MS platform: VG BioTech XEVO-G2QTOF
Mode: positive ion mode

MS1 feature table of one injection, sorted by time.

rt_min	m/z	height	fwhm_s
4.07	649.214	5.2e2	1
4.08	465.099	3.9e2	1
4.08	285.633	5.4e2	1
4.08	666.218	5.3e2	1
4.09	285.128	4.9e2	1
4.09	177.126	5.8e2	1
4.09	572.276	4.4e2	1
4.09	285.628	9.7e2	2
4.09	251.139	7.5e2	3
4.09	622.271	5.8e2	2
4.09	303.050	5.4e2	2
4.09	609.278	5.0e2	1
4.09	1081.452	4.8e2	1
4.09	649.224	4.0e2	1
4.09	588.261	8.7e2	2
4.09	315.141	7.7e2	2
4.09	110.020	4.2e2	2
4.09	278.047	4.0e2	1
4.10	271.632	8.8e2	2
4.10	664.206	5.3e2	1
4.10	951.363	4.9e2	1
4.10	648.232	4.8e2	1
4.10	135.116	3.8e2	1
4.10	211.170	7.1e2	2
4.10	951.400	4.2e2	0
4.10	514.149	4.0e2	1
4.10	209.148	4.7e2	1
4.10	478.210	5.3e2	1
4.11	211.168	5.6e2	1
4.11	451.123	4.3e2	1
4.11	609.266	4.7e2	1
4.11	834.274	7.8e2	2
4.12	137.094	4.3e2	2
4.12	209.153	1.2e3	3
4.12	287.054	1.1e3	2
4.12	533.257	4.2e2	2
4.12	924.296	4.1e2	1
4.12	211.166	4.8e2	1
4.12	371.206	5.6e2	2
4.13	133.100	7.2e2	3
4.13	112.017	4.0e2	2
4.13	448.100	4.0e2	1
4.13	664.204	4.8e2	1
4.13	667.237	5.7e2	1
4.14	514.138	5.4e2	1
4.14	169.978	3.9e2	4
4.14	951.374	4.9e2	4
4.14	834.268	6.2e2	1
4.14	478.199	5.0e2	1
4.15	451.111	5.8e2	1
4.15	514.145	4.8e2	3
4.16	514.157	4.0e2	2
4.17	666.202	5.5e2	2
4.19	130.966	4.8e2	2
4.19	401.181	4.0e2	1
4.20	595.178	5.2e2	1
4.20	251.142	3.8e2	1
4.20	177.055	7.0e2	4
4.20	219.176	4.1e2	1
4.20	715.297	3.8e2	1
4.21	345.144	1.1e3	1
4.21	613.203	4.0e2	2
4.21	666.218	8.6e2	2
4.21	315.131	7.0e2	1
4.21	1011.402	5.0e2	2
4.21	508.207	4.1e2	2
4.21	177.051	4.6e2	1
4.21	130.968	4.1e2	1
4.22	871.359	4.5e2	1
4.22	345.149	7.3e2	2
4.22	841.348	4.3e2	1
4.22	251.138	5.3e2	5
4.23	581.209	4.0e2	1
4.23	414.231	6.1e2	1
4.23	1044.404	7.2e2	1
4.24	650.232	4.2e2	3
4.24	650.216	1.0e3	3
4.24	636.255	8.8e2	1
4.24	850.265	3.9e2	3
4.24	1044.416	6.9e2	1
4.24	435.162	8.9e2	2
4.24	551.103	4.7e2	2
4.25	653.243	6.0e2	2
4.25	604.255	4.7e2	2
4.25	953.213	6.2e2	1
4.25	414.240	4.2e2	2
4.25	1044.433	3.8e2	1
4.26	664.202	1.1e3	1
4.26	1044.398	6.2e2	1
4.26	654.250	4.7e2	2
4.26	633.204	4.8e2	2
4.26	414.232	4.0e2	1
4.26	953.203	8.4e2	3
4.26	664.285	5.3e2	2
4.26	953.613	5.3e2	1
4.26	634.220	4.5e2	2
4.27	636.258	4.8e2	1
4.27	953.809	4.6e2	1
4.27	794.343	4.4e2	2
4.27	604.244	4.2e2	1
4.27	634.236	5.2e2	1
4.27	953.006	8.3e2	3
4.27	794.503	5.1e2	1
4.28	111.020	6.6e2	3
4.28	604.266	4.5e2	2
4.28	151.110	4.7e2	3
4.28	515.225	4.2e2	2
4.28	151.112	5.8e2	2
4.28	672.268	5.4e2	1
4.28	666.210	4.4e2	1
4.29	532.183	8.6e2	1
4.29	236.141	7.4e2	0
4.29	411.154	6.3e2	1
4.29	953.393	6.6e2	1
4.29	628.179	5.5e2	1
4.29	652.232	5.4e2	1
4.29	511.209	3.9e2	1
4.29	627.193	5.5e2	1
4.29	1191.001	3.9e2	4
4.29	493.185	7.5e2	2
4.29	666.223	7.6e2	1
4.30	631.194	4.8e2	1
4.30	842.365	4.0e2	1
4.30	672.276	4.8e2	1
4.30	511.193	3.9e2	2
4.30	610.168	7.6e2	2
4.30	672.259	4.6e2	1
4.30	952.811	3.8e2	1
4.31	953.207	6.8e2	3
4.31	197.082	5.7e2	1
4.31	646.212	4.9e2	1
4.31	493.191	6.0e2	1
4.31	646.187	4.1e2	1
4.31	679.293	3.9e2	1
4.32	529.207	5.7e2	1
4.32	219.175	5.1e2	1
4.32	836.298	4.3e2	1
4.32	636.242	6.6e2	1
4.32	636.248	8.3e2	1
4.32	340.153	6.2e2	3
4.32	651.228	5.2e2	1
4.32	291.083	4.2e2	1
4.32	630.210	6.2e2	1
4.33	667.222	6.6e2	2
4.33	401.162	4.1e2	2
4.33	177.055	4.7e2	1
4.33	665.229	3.9e2	1
4.34	236.140	6.2e2	2
4.34	484.207	1.1e3	1
4.34	842.347	4.2e2	1
4.34	137.096	5.6e2	2
4.34	627.169	5.3e2	1
4.35	667.225	6.8e2	2
4.35	576.274	5.8e2	1
4.36	512.200	6.0e2	2
4.36	169.979	4.3e2	2
4.36	636.255	5.0e2	1
4.36	509.182	4.7e2	1
4.36	562.193	4.4e2	3
4.37	834.298	1.1e3	1
4.37	484.211	9.4e2	1
4.37	409.163	6.7e2	1
4.37	636.249	5.2e2	1
4.37	251.139	5.9e2	5
4.37	650.229	7.2e2	1
4.37	511.182	5.4e2	2
4.37	705.245	4.8e2	2
4.37	371.212	4.6e2	1
4.38	110.020	4.2e2	3
4.38	835.297	4.2e2	1
4.38	192.146	4.0e2	1
4.38	345.136	4.2e2	1
4.38	314.125	4.6e2	1
4.38	409.155	3.9e2	2
4.38	371.205	5.3e2	3
4.38	526.208	4.0e2	1
4.38	499.180	4.1e2	2
4.38	705.233	3.8e2	2
4.39	778.256	8.7e2	4
4.39	778.245	5.7e2	1
4.39	646.230	4.2e2	1
4.39	158.003	6.7e2	4
4.39	664.210	4.5e2	1
4.40	636.239	4.1e2	1
4.40	636.251	5.4e2	1
4.40	576.264	4.0e2	1
4.41	647.193	6.6e2	2
4.41	636.244	6.5e2	1
4.41	165.090	4.2e2	3
4.41	169.977	4.1e2	3
4.42	130.966	4.7e2	1
4.42	251.136	4.6e2	1
4.42	234.151	4.6e2	2
4.42	576.272	5.6e2	1
4.42	251.139	5.7e2	5
4.42	186.957	3.8e2	1
4.43	416.263	5.8e2	1
4.43	636.257	4.1e2	1
4.43	219.174	6.2e2	1
4.43	410.163	4.5e2	1
